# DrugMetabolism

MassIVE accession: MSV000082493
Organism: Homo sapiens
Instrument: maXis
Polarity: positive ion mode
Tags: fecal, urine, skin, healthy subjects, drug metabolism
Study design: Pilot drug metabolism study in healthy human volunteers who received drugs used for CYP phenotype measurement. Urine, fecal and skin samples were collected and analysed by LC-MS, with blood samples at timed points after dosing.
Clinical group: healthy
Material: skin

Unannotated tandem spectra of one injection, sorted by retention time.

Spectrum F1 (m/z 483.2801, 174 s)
strong (>30%): 133.080 177.112 481.238 481.278 483.279
medium (5-30%): 89.055 144.074 166.087 166.104 188.103 225.124 232.127 251.120 292.124 309.167 311.120 351.179 473.289

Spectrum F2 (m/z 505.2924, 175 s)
strong (>30%): 89.054 133.083 144.075 166.087 177.109 188.100 210.115 221.135 232.131 505.289
medium (5-30%): 143.065 155.097 168.112 175.098 199.123 254.146 309.191 337.104

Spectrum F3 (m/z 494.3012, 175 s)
strong (>30%): 89.054 133.081 151.035 155.098 177.111 221.136 281.133 283.148 491.268
medium (5-30%): 80.049 123.038 124.077 131.068 185.080 199.128 243.148 267.156 491.198

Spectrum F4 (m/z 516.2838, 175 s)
strong (>30%): 516.284
medium (5-30%): 233.082 305.139 307.159 309.167 513.270 513.771
weak (<5%): 89.057 133.083 166.091 177.110 188.101 211.179 219.096 254.145 495.281 514.283 514.780

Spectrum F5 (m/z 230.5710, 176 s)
strong (>30%): 105.029 197.010 215.020
medium (5-30%): 106.032 149.058 150.060 160.989 163.025 179.003 181.039 207.052 216.027 225.064

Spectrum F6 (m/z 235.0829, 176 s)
strong (>30%): 233.078 235.084
medium (5-30%): 105.029 149.055

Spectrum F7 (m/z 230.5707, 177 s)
strong (>30%): 105.029 149.057 197.010 215.021
medium (5-30%): 106.031 145.016 150.060 160.988 163.027 179.001 181.038 207.052 225.061
weak (<5%): 198.015 216.023

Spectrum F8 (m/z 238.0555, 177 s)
strong (>30%): 105.029 149.057 163.073
medium (5-30%): 81.026 106.038 123.076 125.049 133.085 160.967 179.000 179.103 194.973 195.949 200.983 208.935 212.981 221.002 221.116

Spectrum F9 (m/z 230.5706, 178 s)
strong (>30%): 105.029 215.021
medium (5-30%): 81.065 106.031 125.093 149.054 150.061 160.991 163.026 165.036 171.101 179.000 189.117 197.009 207.052 225.065
weak (<5%): 180.000 181.034

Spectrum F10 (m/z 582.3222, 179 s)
strong (>30%): 582.322
medium (5-30%): 267.154 337.103 351.212 579.321 580.321
weak (<5%): 135.076 181.057 188.104 233.079 265.147 338.110 373.161 422.160 571.334 571.836 579.820 579.841

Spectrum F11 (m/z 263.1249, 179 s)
strong (>30%): 263.126
medium (5-30%): 110.105 123.112 125.096 147.078 183.083 184.101 185.092 199.058 216.089 261.113
weak (<5%): 97.081 154.096 178.049 197.056 202.102 229.133 235.120

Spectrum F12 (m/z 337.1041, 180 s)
strong (>30%): 335.182 337.105
weak (<5%): 178.063 181.047

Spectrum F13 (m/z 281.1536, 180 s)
strong (>30%): 107.045 133.061 147.077 187.111
medium (5-30%): 108.047 148.081 149.023 161.094 188.113 199.118 207.063 210.098 211.072 247.131 262.142 263.132 265.141 279.129

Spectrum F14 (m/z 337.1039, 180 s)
strong (>30%): 335.184 337.105
weak (<5%): 178.066 223.103 335.114

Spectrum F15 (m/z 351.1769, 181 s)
strong (>30%): 235.095 351.178
medium (5-30%): 169.057 195.101 277.105 293.138 334.206 349.165 349.199
weak (<5%): 106.032 171.080 224.083 236.082 242.124 251.129 275.126 305.099 328.678

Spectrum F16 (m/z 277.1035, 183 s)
strong (>30%): 277.103
weak (<5%): 93.065 99.043 137.031 137.093 139.060 191.053 192.092 211.161 235.097 236.125 238.108 256.113 257.186 259.129 260.085 260.113 261.128

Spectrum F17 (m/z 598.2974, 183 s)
strong (>30%): 184.072 307.171 598.299
medium (5-30%): 133.047 185.074 189.125 283.166 295.106 308.172 337.101 349.181 361.187 373.177 409.202 433.221 595.277 595.342 596.325

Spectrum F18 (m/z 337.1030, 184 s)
strong (>30%): 337.104
medium (5-30%): 335.184
weak (<5%): 125.057 135.076 141.091 167.108 185.086 185.128 194.058 206.112 207.134 226.126 249.060 254.150 267.091 290.090 299.162 319.119

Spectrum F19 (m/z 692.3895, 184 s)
strong (>30%): 692.389
medium (5-30%): 89.055 123.076 127.071 131.071 133.083 144.074 167.061 254.141 265.163 349.159 351.217 363.187 367.218 377.193 379.213 381.182 689.369

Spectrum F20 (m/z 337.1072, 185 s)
strong (>30%): 337.106
medium (5-30%): 335.180
weak (<5%): 168.067 191.140 197.010 207.158 209.100 214.999 217.080 217.145 220.143 257.075 273.155 285.113 285.197 301.216 303.134 335.142

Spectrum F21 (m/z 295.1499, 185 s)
strong (>30%): 295.151
medium (5-30%): 100.048 117.069 133.062 147.118 214.083 220.107 231.048 231.105 258.152 275.161 277.151 285.066 293.171 293.201
weak (<5%): 151.112 255.038 285.164

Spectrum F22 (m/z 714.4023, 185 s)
strong (>30%): 714.402
medium (5-30%): 133.081 137.055 175.092 177.114 281.163 307.184 314.689 315.193 353.159 363.183 365.139 366.244 377.196 383.204 611.369 711.423 711.914

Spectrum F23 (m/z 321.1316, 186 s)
strong (>30%): 321.131
medium (5-30%): 97.063 123.041 133.052 173.001 202.112 223.094 247.090 265.097 319.149
weak (<5%): 139.035 142.050 143.060 188.969 200.088 205.084 229.085 305.179

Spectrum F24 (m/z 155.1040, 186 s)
strong (>30%): 95.081 109.096 137.093 155.104
medium (5-30%): 85.022 99.075 101.054 119.081
weak (<5%): 79.049 93.064 99.038 110.102 113.053 127.109 140.060

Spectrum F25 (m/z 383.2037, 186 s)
strong (>30%): 123.037 381.194 383.207
medium (5-30%): 125.086 183.097 186.069 207.097 209.118 210.079 225.108 229.075 265.110 275.123 302.151 307.147 325.101 347.170 365.192

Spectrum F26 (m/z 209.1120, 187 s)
strong (>30%): 149.057 153.089
medium (5-30%): 83.042 99.041 101.055 105.026 109.062 121.062 123.076 133.100 135.110 149.130 151.111 191.082 191.105 191.137 193.159 209.110

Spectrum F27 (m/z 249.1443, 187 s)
strong (>30%): 249.146
medium (5-30%): 232.077 239.091
weak (<5%): 97.096 105.032 110.069 129.084 133.096 160.993 172.080 173.129 204.999 205.115 207.076 213.081 233.075 241.076 243.099

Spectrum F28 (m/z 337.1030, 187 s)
strong (>30%): 337.105
medium (5-30%): 335.182
weak (<5%): 147.083 172.077 206.999 210.127 215.018 231.096 233.090 247.086 275.163 280.109 282.110 283.172 314.138 317.115 318.261 326.691

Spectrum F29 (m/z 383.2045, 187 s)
strong (>30%): 123.037 381.185 381.226 383.206
medium (5-30%): 143.101 156.045 167.066 193.121 195.098 202.087 204.098 223.211 225.110 265.135 313.122 325.224 331.196 369.140

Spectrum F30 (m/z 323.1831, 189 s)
strong (>30%): 323.183
medium (5-30%): 249.146 289.175 321.161
weak (<5%): 97.062 109.061 123.037 141.054 165.087 167.029 254.090 261.152 264.049 268.051 276.115 281.053 305.166 307.201

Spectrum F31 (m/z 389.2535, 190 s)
strong (>30%): 389.251
medium (5-30%): 195.064 217.091 233.149 261.114 269.156 317.174 331.146 369.141 387.144 387.182
weak (<5%): 149.093 163.115 251.135 257.104 295.162 303.127 333.156

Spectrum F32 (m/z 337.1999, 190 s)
strong (>30%): 337.197
medium (5-30%): 335.181
weak (<5%): 83.045 149.058 189.084 243.132 255.129 261.149 283.165 289.094 291.160 317.046 319.184 320.179 326.162

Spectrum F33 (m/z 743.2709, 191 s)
strong (>30%): 153.050 323.090 355.119 356.122 357.137 385.127
medium (5-30%): 81.027 219.130 295.098 325.122 339.121 359.148 367.127 386.135 387.137 419.245 620.691 741.376

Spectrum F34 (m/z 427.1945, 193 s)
strong (>30%): 425.226 427.195
medium (5-30%): 95.080 107.076 123.044 137.063 156.007 163.028 165.090 175.073 183.102 203.068 223.135 373.233 383.327 393.142 408.942 424.255

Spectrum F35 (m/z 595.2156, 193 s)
strong (>30%): 181.053 593.337 595.222
medium (5-30%): 83.045 167.068 191.064 199.116 213.112 279.154 285.071 297.175 335.186 337.111 351.216 367.199 435.233 437.243 507.250

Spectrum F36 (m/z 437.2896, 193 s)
strong (>30%): 435.235 437.287
medium (5-30%): 435.269
weak (<5%): 124.074 209.055 255.077 263.130 263.161 264.099 265.141 273.156 275.152 281.140 349.157 397.146 417.243 419.277 421.232

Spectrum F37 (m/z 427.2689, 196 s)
strong (>30%): 425.216 427.266
medium (5-30%): 101.056 143.108 153.090 156.004 184.081 203.074 245.070 273.117 277.163 285.017 314.173 351.222 385.152 409.111 421.207 425.312

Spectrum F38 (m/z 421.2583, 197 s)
strong (>30%): 419.239 421.254
medium (5-30%): 125.093 233.065 243.075 305.131 349.817 366.206 403.208 404.241
weak (<5%): 80.017 123.039 141.089 159.114 172.116 307.152 361.197 405.251

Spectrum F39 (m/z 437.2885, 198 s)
strong (>30%): 435.238 437.286
medium (5-30%): 435.268
weak (<5%): 95.043 123.078 201.071 223.131 247.128 251.158 321.168 324.166 335.146 359.251 375.218 377.202 393.229 401.255 419.277

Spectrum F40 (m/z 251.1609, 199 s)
strong (>30%): 251.162
weak (<5%): 131.985 167.104 169.059 169.120 172.075 189.112 191.138 195.028 196.107 201.020 232.093 233.151 234.022 238.096 245.115 249.075 249.102

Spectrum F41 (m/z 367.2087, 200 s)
strong (>30%): 365.137 367.210
medium (5-30%): 125.056 249.147 365.190 365.230
weak (<5%): 113.056 121.061 137.101 155.068 161.092 163.072 169.125 198.110 289.194 296.186 309.068 333.203

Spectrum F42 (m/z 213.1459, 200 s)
strong (>30%): 213.145
medium (5-30%): 85.063 99.039 105.029 133.078 142.085 149.057 149.106 150.068 157.041 176.147 182.098 192.091 197.117 201.096 207.031 209.059 209.088

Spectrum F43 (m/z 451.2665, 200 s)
strong (>30%): 449.250 451.266
medium (5-30%): 335.181 393.226
weak (<5%): 193.111 193.128 227.128 245.135 247.127 261.105 265.100 291.115 333.173 349.201 377.198 394.165 433.266 448.307

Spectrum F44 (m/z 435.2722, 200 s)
strong (>30%): 435.271
medium (5-30%): 433.225 433.259
weak (<5%): 105.027 130.063 165.126 208.067 233.079 264.182 291.196 293.139 317.139 335.178 377.228 379.207 401.229 417.267 418.266

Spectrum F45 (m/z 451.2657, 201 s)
strong (>30%): 449.254 451.265
medium (5-30%): 335.183 393.222 448.293
weak (<5%): 227.129 251.160 307.155 309.168 336.184 375.154 377.193 393.179 394.228 413.230 415.254 433.257 449.181

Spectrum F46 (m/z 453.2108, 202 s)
strong (>30%): 451.266 453.210
medium (5-30%): 251.122 309.166 335.184 393.227 450.253
weak (<5%): 221.149 336.187 433.264

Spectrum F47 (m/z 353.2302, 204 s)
strong (>30%): 353.231
medium (5-30%): 351.211
weak (<5%): 95.047 127.113 143.103 151.109 155.102 175.112 197.115 211.126 214.075 253.111 259.109 270.122 279.121 291.112 333.207 335.222

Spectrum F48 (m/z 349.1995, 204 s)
strong (>30%): 349.198
medium (5-30%): 347.146 347.183
weak (<5%): 123.114 151.112 155.103 163.068 171.108 173.118 205.065 211.065 213.147 215.018 275.202 277.216 293.215 295.223 330.264

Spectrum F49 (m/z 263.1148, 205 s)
strong (>30%): 261.109
medium (5-30%): 263.116

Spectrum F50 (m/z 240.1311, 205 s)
strong (>30%): 163.073
medium (5-30%): 105.029 117.087 164.077

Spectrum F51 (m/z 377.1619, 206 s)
strong (>30%): 258.101
medium (5-30%): 197.080 295.084
weak (<5%): 206.086 259.105

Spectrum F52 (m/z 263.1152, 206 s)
strong (>30%): 261.109
medium (5-30%): 263.115

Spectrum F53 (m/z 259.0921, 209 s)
strong (>30%): 259.093
weak (<5%): 123.116 131.081 139.069 164.076 184.072 203.112 209.080 223.127 233.059 237.097 238.126 241.108 247.139 251.116

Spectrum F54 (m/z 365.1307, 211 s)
strong (>30%): 365.135
medium (5-30%): 363.178 363.216
weak (<5%): 93.065 99.041 101.055 111.072 119.077 132.046 161.054 165.099 195.020 223.107 261.150 265.097 265.133 266.081 353.143

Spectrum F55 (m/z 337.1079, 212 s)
strong (>30%): 337.105
medium (5-30%): 335.216
weak (<5%): 127.110 155.061 163.097 164.077 169.049 181.088 184.094 186.090 213.116 243.116 277.178 279.118 306.069 317.209 319.250 335.183

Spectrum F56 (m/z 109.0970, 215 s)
strong (>30%): 109.097
weak (<5%): 94.070

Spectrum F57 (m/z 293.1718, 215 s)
strong (>30%): 123.037 183.098 293.168
medium (5-30%): 93.062 127.109 137.087 146.058 149.095 165.046 165.084 177.087 229.069 229.154 235.131 251.056 256.139 275.200 277.216

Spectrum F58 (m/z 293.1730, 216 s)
strong (>30%): 123.038 235.132 293.172
medium (5-30%): 93.065 109.096 151.075 165.090 166.055 177.123 183.106 193.129 211.062 226.083 257.120 275.205 277.181 291.163 291.191

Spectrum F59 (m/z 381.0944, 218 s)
strong (>30%): 233.078 379.209 379.247 381.093
medium (5-30%): 141.087 165.089 184.098 195.099 197.126 227.132 231.135 234.083 241.153 249.098 259.165 327.270 345.277 363.213

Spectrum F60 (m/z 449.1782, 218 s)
strong (>30%): 449.179
medium (5-30%): 447.239 447.270
weak (<5%): 147.039 149.054 153.091 193.119 229.071 233.076 233.117 290.163 291.155 333.094 349.197 351.223 393.085 411.242 429.254
